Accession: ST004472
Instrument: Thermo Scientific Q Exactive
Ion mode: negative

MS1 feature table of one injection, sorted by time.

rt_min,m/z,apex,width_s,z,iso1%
15.71,98.975,1.0e5,10,-,-
15.71,148.970,9.9e4,6,-,-
15.71,126.859,6.1e4,7,-,-
15.71,101.010,4.9e4,14,-,-
15.72,141.235,5.9e4,2,-,-
15.72,352.006,5.1e4,27,-,-
15.72,540.912,4.5e4,13,-,-
15.73,176.983,4.1e5,26,-,-
15.73,236.952,3.2e5,5,-,-
15.73,117.928,2.8e5,4,-,-
15.73,85.999,2.4e5,8,-,-
15.73,115.920,1.3e5,11,-,-
15.73,76.970,1.2e5,18,-,-
15.73,132.923,1.1e5,9,-,-
15.73,135.971,8.4e4,10,-,-
15.73,200.023,5.6e4,9,-,-
15.73,122.025,4.5e4,59,-,-
15.73,140.838,4.5e4,16,-,-
15.73,156.944,4.4e4,6,-,-
15.73,237.952,4.0e4,4,-,-
15.74,96.976,1.5e5,16,-,-
15.74,160.935,1.3e5,6,-,-
15.74,140.988,7.3e4,3,-,-
15.74,195.905,7.2e4,5,-,-
15.74,136.052,4.8e4,9,-,-
15.74,232.924,4.4e4,7,-,-
15.75,141.004,3.0e5,5,-,-
15.75,99.926,1.8e5,7,-,-
15.75,299.006,1.2e5,37,-,-
15.75,159.939,1.1e5,5,-,-
15.75,118.927,9.6e4,7,-,-
15.75,392.938,5.8e4,26,-,-
15.75,141.124,4.5e4,3,-,-
15.76,114.934,1.1e5,16,-,-
15.76,222.914,1.1e5,9,-,-
15.76,141.041,9.0e4,10,-,-
15.76,98.975,8.9e4,3,-,-
15.76,183.069,5.5e4,62,-,-
15.76,176.044,5.1e4,64,-,-
15.76,134.973,4.4e4,23,-,-
15.77,125.900,2.6e5,8,-,-
15.77,100.985,1.4e5,36,-,-
15.77,155.065,6.4e4,22,-,-
15.78,188.939,6.1e4,50,-,-
15.78,174.934,4.8e4,13,-,-
15.78,137.036,4.4e4,20,-,-
15.79,115.040,3.5e5,7,-,-
15.79,255.233,1.8e5,149,-,-
15.79,181.087,5.0e4,12,-,-
15.79,126.951,4.9e4,3,-,-
15.80,130.060,4.5e4,4,-,-
15.81,77.015,5.0e4,11,-,-
15.83,99.037,7.5e4,10,-,-
15.84,116.934,4.1e5,134,-,-
15.84,270.942,1.7e5,46,-,-
15.84,127.897,1.1e5,58,-,-
15.84,188.905,7.4e4,34,-,-
15.85,141.036,1.2e5,9,-,-
15.85,140.999,1.1e5,4,-,-
15.86,162.960,1.3e5,41,-,-
15.86,140.998,1.1e5,7,-,-
15.86,141.072,7.2e4,4,-,-
15.88,141.042,6.7e4,3,-,-
15.89,101.061,1.8e5,7,-,-
15.89,144.975,9.3e4,36,-,-
15.89,142.073,6.2e4,14,-,-
15.89,147.022,4.9e4,8,-,-
15.90,141.029,1.6e5,6,-,-
15.91,125.899,2.1e5,53,-,-
15.91,140.997,7.3e4,8,-,-
15.92,143.991,3.2e5,65,-,-
15.92,186.103,1.1e5,38,-,-
15.92,365.051,1.0e5,87,-,-
15.92,145.050,4.5e4,3,-,-
15.92,130.060,4.3e4,6,-,-
15.94,141.036,8.7e4,4,-,-
15.98,376.906,5.6e4,31,-,-
15.98,117.075,4.5e4,73,-,-
15.98,145.050,4.1e4,3,-,-
15.99,145.970,8.7e4,77,-,-
15.99,131.035,6.4e4,99,-,-
16.00,310.935,9.5e4,41,-,-
16.00,147.022,5.7e4,10,-,-
16.00,77.015,4.6e4,4,-,-
16.03,400.868,5.6e4,27,-,-
16.03,334.896,4.9e4,35,-,-
16.04,140.997,7.4e4,8,-,-
16.04,294.903,5.1e4,48,-,-
16.06,228.931,7.7e4,53,-,-
16.08,96.960,7.8e4,97,-,-
16.09,211.882,5.6e4,29,-,-
16.10,146.909,5.2e4,16,-,-
16.11,162.893,4.4e4,49,-,-
16.12,155.065,5.9e4,7,-,-
16.16,147.022,5.8e4,10,-,-
16.17,217.836,6.8e4,42,-,-
16.18,215.837,1.5e5,44,-,-
16.22,272.883,7.2e4,16,-,-
16.23,155.065,6.2e4,2,-,-
16.23,135.895,5.9e4,29,-,-
